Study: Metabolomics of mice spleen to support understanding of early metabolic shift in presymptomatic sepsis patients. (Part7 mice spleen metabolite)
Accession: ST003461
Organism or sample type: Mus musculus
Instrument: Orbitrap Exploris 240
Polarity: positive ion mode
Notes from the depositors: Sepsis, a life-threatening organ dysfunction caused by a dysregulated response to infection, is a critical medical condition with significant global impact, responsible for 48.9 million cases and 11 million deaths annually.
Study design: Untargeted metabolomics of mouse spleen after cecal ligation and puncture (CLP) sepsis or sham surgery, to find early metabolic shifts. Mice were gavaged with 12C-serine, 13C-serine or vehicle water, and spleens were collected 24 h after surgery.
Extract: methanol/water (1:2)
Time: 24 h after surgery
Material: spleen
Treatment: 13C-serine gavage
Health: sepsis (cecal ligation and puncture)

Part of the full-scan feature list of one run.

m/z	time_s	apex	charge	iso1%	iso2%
206.154	405	4.7e5	-	-	-
781.671	405	4.1e5	-	-	-
435.273	405	4.0e5	-	-	-
164.074	405	3.8e5	-	-	-
367.731	405	3.2e5	-	-	-
123.117	405	3.0e5	-	-	-
558.258	405	3.0e5	-	-	-
490.290	405	1.8e6	2	53	-
273.121	405	1.2e6	-	-	-
132.102	405	7.0e5	-	-	-
302.149	405	5.3e5	-	-	-
340.259	405	4.9e5	-	-	-
781.421	405	4.9e5	-	-	-
322.176	405	4.8e5	-	-	-
528.790	406	2.1e6	2	58	-
180.102	406	1.2e6	-	-	-
301.152	406	1.1e6	-	-	-
331.650	406	1.1e6	2	34	-
662.294	406	7.1e5	1	31	-
425.276	406	4.7e5	-	-	-
206.085	406	4.5e5	-	-	-
310.149	406	4.2e5	-	-	-
174.058	406	3.9e5	-	-	-
532.329	406	3.2e5	1	37	-
605.406	407	2.2e6	2	71	-
564.359	407	2.1e6	1	24	-
309.144	407	9.1e5	-	-	-
291.134	407	8.5e5	-	-	-
413.276	407	8.2e5	-	-	-
707.420	407	7.3e5	2	66	-
403.940	407	6.5e5	3	63	-
319.106	407	6.2e5	-	-	-
362.208	407	6.0e5	1	19	-
193.143	407	4.6e5	-	-	-
574.350	407	3.8e5	-	-	-
233.102	407	3.6e5	-	-	-
315.105	407	3.4e5	-	-	-
310.174	407	3.4e5	-	-	-
360.193	407	3.0e5	-	-	-
572.814	407	2.8e6	2	57	-
401.276	407	2.0e6	1	16	-
527.753	407	2.0e6	2	66	-
333.156	407	1.5e6	-	-	-
355.138	407	1.4e6	-	-	-
444.277	407	1.1e6	2	59	-
423.258	407	6.4e5	1	22	-
414.740	407	5.3e5	-	-	-
435.257	407	4.9e5	-	-	-
812.950	407	4.5e5	2	76	-
385.245	407	3.8e5	-	-	-
471.950	407	3.8e5	3	83	-
346.234	407	3.2e5	-	-	-
347.172	408	9.5e5	-	-	-
483.964	408	7.1e5	3	98	-
394.233	408	3.5e5	-	-	-
352.221	409	1.6e6	1	17	-
295.129	409	1.5e6	-	-	-
387.297	409	1.2e6	-	-	-
299.138	409	9.6e5	-	-	-
679.875	409	9.4e5	2	71	-
496.313	409	9.1e5	-	-	-
660.602	409	8.9e5	-	-	-
660.350	409	4.9e5	-	-	-
199.144	409	4.3e5	-	-	-
213.160	409	3.7e5	-	-	-
415.303	409	1.9e6	-	-	-
573.283	409	8.0e5	1	21	-
660.852	409	6.8e5	-	-	-
433.245	409	6.2e5	-	-	-
372.189	409	4.9e5	-	-	-
612.413	409	4.4e5	2	61	-
340.163	409	3.9e5	-	-	-
661.104	409	3.5e5	-	-	-
683.910	409	3.4e5	2	111	-
316.223	410	1.9e6	-	-	-
210.110	410	1.8e6	-	-	-
608.384	410	1.3e6	1	30	-
523.349	410	1.0e6	-	-	-
350.207	410	8.6e5	-	-	-
338.205	410	8.5e5	-	-	-
332.218	410	6.9e5	-	-	-
639.327	410	6.4e5	-	-	-
595.641	410	6.0e5	-	-	-
487.195	410	5.5e5	-	-	-
271.108	410	5.0e5	-	-	-
185.128	410	4.9e5	-	-	-
611.336	410	4.7e5	-	-	-
453.259	410	4.3e5	-	-	-
504.302	410	3.6e5	-	-	-
579.315	411	2.2e6	-	-	-
605.120	411	1.6e6	-	-	-
605.320	411	1.4e6	-	-	-
905.510	411	1.3e6	2	114	-
466.291	411	1.2e6	-	-	-
761.392	411	9.9e5	2	94	-
604.919	411	9.0e5	-	-	-
761.643	411	8.8e5	2	52	-
605.521	411	7.9e5	-	-	-
769.375	411	6.8e5	2	78	-
188.128	411	6.8e5	-	-	-
317.126	411	6.3e5	-	-	-
84.045	411	5.4e5	-	-	-
769.626	411	5.2e5	-	-	-
379.095	411	5.0e5	-	-	-
120.081	411	4.1e5	-	-	-
83.989	411	3.9e5	-	-	-
232.154	411	3.8e5	-	-	-
605.722	411	3.1e5	-	-	-
709.623	411	1.7e6	2	64	-
290.150	411	1.5e6	-	-	-
709.372	411	1.3e6	2	133	-
500.356	411	1.2e6	-	-	-
302.207	411	9.0e5	-	-	-
675.327	411	8.0e5	-	-	-
359.229	411	6.3e5	-	-	-
692.862	411	6.3e5	-	-	-
693.114	411	5.8e5	-	-	-
413.276	411	4.9e5	-	-	-
324.189	411	4.7e5	-	-	-
946.162	411	4.1e5	-	-	-
923.483	411	3.8e5	-	-	-
567.900	411	3.4e5	-	-	-
450.295	411	3.2e5	-	-	-
342.239	412	2.8e6	1	17	-
172.133	412	2.3e6	1	10	-
226.141	412	1.1e6	-	-	-
155.107	412	1.1e6	-	-	-
487.259	412	9.1e5	2	62	-
652.412	412	7.9e5	-	-	-
173.117	412	5.6e5	-	-	-
194.115	412	5.4e5	-	-	-
874.476	412	4.0e5	-	-	-
831.126	412	3.9e5	3	131	-
874.224	412	3.7e5	-	-	-
699.782	412	3.3e5	-	-	-
773.657	413	2.3e6	1	49	-
619.325	413	1.2e6	-	-	-
619.528	413	1.1e6	-	-	-
619.126	413	7.0e5	-	-	-
520.763	413	6.5e5	2	59	-
656.046	413	5.0e5	-	-	-
326.709	413	4.2e5	-	-	-
109.101	413	4.1e5	-	-	-
655.878	413	4.0e5	3	118	-
534.761	413	3.9e5	-	-	-
623.847	413	3.4e5	-	-	-
786.850	413	3.2e5	-	-	-
619.813	413	3.0e5	2	74	-
316.166	413	2.8e6	-	-	-
352.166	413	1.3e6	-	-	-
619.729	413	6.4e5	-	-	-
364.223	413	6.3e5	-	-	-
564.642	413	5.3e5	-	-	-
488.971	413	5.0e5	-	-	-
846.460	413	4.8e5	2	87	-
547.266	414	2.4e6	1	32	-
200.128	414	1.4e6	-	-	-
331.163	414	1.4e6	-	-	-
274.137	414	1.1e6	-	-	-
675.832	414	6.5e5	2	56	-
727.382	414	6.2e5	-	-	-
332.214	414	6.0e5	-	-	-
411.200	414	5.7e5	-	-	-
389.218	414	5.5e5	-	-	-
727.131	414	4.8e5	2	116	-
740.454	414	4.6e5	-	-	-
663.419	414	4.4e5	-	-	-
140.107	414	4.1e5	-	-	-
686.883	414	4.1e5	2	83	-
564.282	415	1.3e6	-	-	-
696.437	415	5.6e5	-	-	-
357.236	415	4.6e5	-	-	-
348.723	415	4.2e5	-	-	-
608.681	415	1.9e6	3	99	-
283.142	415	1.5e6	-	-	-
72.081	415	1.5e6	-	-	-
589.290	415	1.1e6	-	-	-
865.835	415	1.1e6	-	-	-
848.228	415	1.0e6	-	-	-
848.028	415	9.1e5	-	-	-
825.023	415	6.9e5	-	-	-
848.630	415	6.0e5	-	-	-
373.245	415	5.8e5	-	-	-
721.530	415	5.2e5	2	55	-
72.082	415	4.2e5	-	-	-
374.229	415	4.1e5	-	-	-
842.629	416	1.8e6	-	-	-
842.830	416	1.3e6	-	-	-
842.428	416	1.2e6	-	-	-
865.434	416	1.2e6	-	-	-
865.635	416	1.2e6	-	-	-
679.345	416	1.1e6	1	36	-
825.223	416	1.0e6	-	-	-
848.429	416	1.0e6	-	-	-
825.424	416	9.9e5	-	-	-
588.433	416	9.4e5	-	-	-
843.031	416	8.9e5	-	-	-
866.036	416	7.9e5	-	-	-
348.195	416	7.7e5	-	-	-
825.624	416	7.1e5	-	-	-
701.327	416	7.0e5	-	-	-
865.233	416	6.3e5	1	83	-
731.725	416	5.9e5	3	141	-
721.363	416	4.9e5	-	-	-
847.827	416	4.4e5	-	-	-
702.359	416	4.2e5	-	-	-
395.226	416	4.2e5	-	-	-
707.023	416	3.7e5	-	-	-
702.191	416	3.2e5	-	-	-
607.722	417	2.6e6	1	25	-
613.741	417	2.2e6	-	-	-
500.910	417	2.1e6	3	86	-
613.942	417	1.9e6	-	-	-
767.175	417	1.9e6	-	-	-
766.925	417	1.8e6	2	64	-
365.147	417	1.6e6	-	-	-
766.675	417	1.2e6	1	57	-
614.142	417	1.1e6	-	-	-
276.180	417	1.1e6	-	-	-
613.541	417	8.6e5	-	-	-
773.383	417	8.6e5	2	59	-
379.249	417	6.9e5	-	-	-
614.343	417	5.8e5	-	-	-
788.446	417	5.0e5	-	-	-
842.231	417	4.6e5	-	-	-
829.896	417	4.0e5	2	84	-
498.804	417	3.8e5	2	57	-
788.779	417	3.0e5	-	-	-
784.654	417	3.1e6	1	50	-
608.324	417	2.4e6	-	-	-
765.147	417	1.7e6	2	52	-
608.525	417	1.4e6	-	-	-
764.896	417	1.1e6	2	145	-
478.266	417	9.4e5	2	39	-
773.131	417	8.3e5	2	64	-
628.126	417	7.1e5	-	-	-
523.349	417	6.6e5	-	-	-
84.462	417	5.7e5	-	-	-
790.399	417	5.3e5	-	-	-
628.326	417	5.0e5	-	-	-
227.175	417	4.8e5	-	-	-
294.179	417	4.6e5	-	-	-
115.075	417	3.4e5	-	-	-
713.126	418	3.2e6	2	45	-
712.876	418	2.2e6	2	117	-
437.274	418	2.1e6	-	-	-
180.102	418	1.9e6	-	-	-
529.921	418	1.6e6	3	85	-
570.703	418	9.5e5	-	-	-
557.333	418	8.7e5	-	-	-
663.881	418	5.4e5	-	-	-
950.166	418	5.2e5	3	98	-
330.239	418	4.8e5	-	-	-
627.924	418	4.7e5	-	-	-
570.502	418	4.7e5	-	-	-
805.368	418	4.3e5	2	91	-
933.642	418	4.0e5	-	-	-
453.344	418	3.9e5	-	-	-
933.286	418	3.4e5	-	-	-
382.176	418	3.3e5	-	-	-
247.111	419	2.8e6	-	-	-
536.337	419	7.4e5	-	-	-
401.262	419	7.3e5	-	-	-
682.336	419	6.7e5	2	85	-
718.622	419	3.4e5	-	-	-
777.411	419	2.6e6	2	57	-
763.421	419	1.4e6	2	75	-
777.160	419	1.4e6	2	142	-
622.418	419	1.1e6	-	-	-
311.142	419	1.1e6	-	-	-
763.170	419	1.0e6	2	134	-
610.938	419	1.0e6	-	-	-
500.344	419	8.6e5	-	-	-
622.130	419	8.4e5	-	-	-
611.139	419	8.1e5	-	-	-
622.331	419	7.2e5	-	-	-
611.339	419	6.8e5	-	-	-
642.331	419	6.1e5	-	-	-
621.930	419	5.3e5	-	-	-
231.170	419	4.1e5	-	-	-
622.532	419	4.0e5	-	-	-
436.210	419	3.4e5	-	-	-
642.132	419	3.4e5	-	-	-
678.868	419	3.3e5	-	-	-
709.484	420	3.4e6	-	-	-
802.664	420	2.0e6	2	71	-
802.915	420	1.9e6	-	-	-
320.207	420	1.3e6	-	-	-
802.416	420	1.2e6	1	62	-
382.210	420	1.1e6	-	-	-
185.165	420	7.0e5	-	-	-
757.871	420	6.0e5	2	68	-
730.883	420	4.4e5	-	-	-
318.181	421	2.5e6	-	-	-
874.970	421	2.3e6	2	112	-
113.060	421	1.7e6	-	-	-
352.166	421	1.3e6	-	-	-
423.275	421	8.5e5	2	47	-
219.123	421	8.4e5	-	-	-
801.385	421	8.2e5	2	126	-
783.469	421	5.9e5	3	130	-
530.830	421	5.1e5	-	-	-
727.756	421	5.1e5	3	158	-
81.930	421	4.8e5	-	-	-
685.359	421	4.4e5	-	-	-
514.372	421	4.4e5	-	-	-
324.189	421	4.2e5	-	-	-
299.110	421	4.1e5	-	-	-
302.207	421	3.3e5	-	-	-
747.856	421	2.0e6	2	87	-
659.551	421	2.0e6	-	-	-
704.339	421	1.1e6	2	82	-
81.875	421	9.3e5	-	-	-
346.234	421	7.7e5	-	-	-
772.382	421	7.6e5	2	97	-
227.212	421	6.4e5	-	-	-
720.307	421	6.4e5	2	72	-
77.039	421	5.6e5	-	-	-
733.414	421	5.5e5	-	-	-
747.020	421	5.3e5	-	-	-
829.180	421	5.3e5	2	130	-
368.216	421	5.0e5	-	-	-
340.163	421	4.8e5	-	-	-
77.095	421	4.3e5	-	-	-
491.579	422	3.2e6	3	81	-
659.351	422	2.3e6	-	-	-
659.752	422	1.2e6	-	-	-
659.150	422	1.1e6	-	-	-
445.288	422	1.0e6	2	35	-
763.824	422	9.5e5	2	74	-
747.219	422	8.7e5	-	-	-
299.140	422	8.2e5	-	-	-
733.012	422	8.1e5	-	-	-
747.420	422	7.5e5	-	-	-
747.620	422	7.5e5	-	-	-
316.223	422	7.3e5	-	-	-
659.952	422	7.3e5	-	-	-
733.212	422	7.2e5	-	-	-
378.239	422	7.1e5	1	22	-
778.767	422	6.9e5	-	-	-
829.432	422	5.8e5	2	69	-
691.864	422	4.6e5	2	67	-
376.224	422	4.3e5	-	-	-
549.794	422	4.1e5	-	-	-
774.815	422	3.9e5	2	86	-
837.414	422	3.9e5	-	-	-
549.626	422	3.8e5	-	-	-
763.322	422	3.7e5	-	-	-
81.986	422	3.4e5	-	-	-
529.330	423	2.7e6	2	66	-
479.229	423	9.4e5	1	26	-
111.117	423	5.1e5	-	-	-
276.126	423	4.9e5	-	-	-
69.070	423	3.3e5	-	-	-
342.239	423	1.3e6	-	-	-
203.121	423	5.6e5	-	-	-
630.929	424	2.0e6	-	-	-
631.129	424	1.8e6	-	-	-
630.728	424	1.5e6	-	-	-
631.330	424	1.2e6	-	-	-
467.301	424	9.2e5	-	-	-
631.530	424	7.7e5	-	-	-
453.344	424	4.0e5	-	-	-
325.222	424	3.9e5	-	-	-
793.905	424	3.5e5	-	-	-
311.142	425	1.5e6	-	-	-
443.323	425	8.1e5	-	-	-
766.057	425	6.3e5	-	-	-
766.224	425	5.6e5	-	-	-
881.979	425	5.5e5	2	85	-
919.067	425	5.2e5	-	-	-
919.267	425	4.4e5	-	-	-
918.868	425	4.0e5	-	-	-
751.551	425	3.8e5	-	-	-
595.649	425	3.6e5	-	-	-
766.390	425	3.4e5	-	-	-
751.384	425	3.1e5	2	77	-
769.334	425	2.5e6	1	51	21
769.152	425	2.3e6	1	20	25
769.425	425	2.3e6	1	65	14
846.067	425	2.3e6	-	-	-
769.243	425	2.2e6	1	35	30
845.966	425	1.9e6	2	59	-
846.167	425	1.9e6	1	28	21
845.866	425	1.7e6	2	83	-
769.061	425	1.6e6	1	17	38
770.700	425	1.4e6	-	-	-
770.608	425	1.3e6	1	12	24
770.518	425	1.2e6	1	36	41
845.766	425	1.2e6	2	103	-
484.313	425	1.1e6	-	-	-
769.516	425	1.0e6	-	-	-
705.307	425	9.9e5	-	-	-
939.850	425	9.5e5	-	-	-
769.608	425	9.5e5	-	-	-
768.970	425	9.2e5	1	29	78
706.392	425	9.0e5	-	-	-
489.315	425	9.0e5	2	49	-
847.369	425	8.9e5	1	48	-
770.791	425	8.8e5	-	-	-
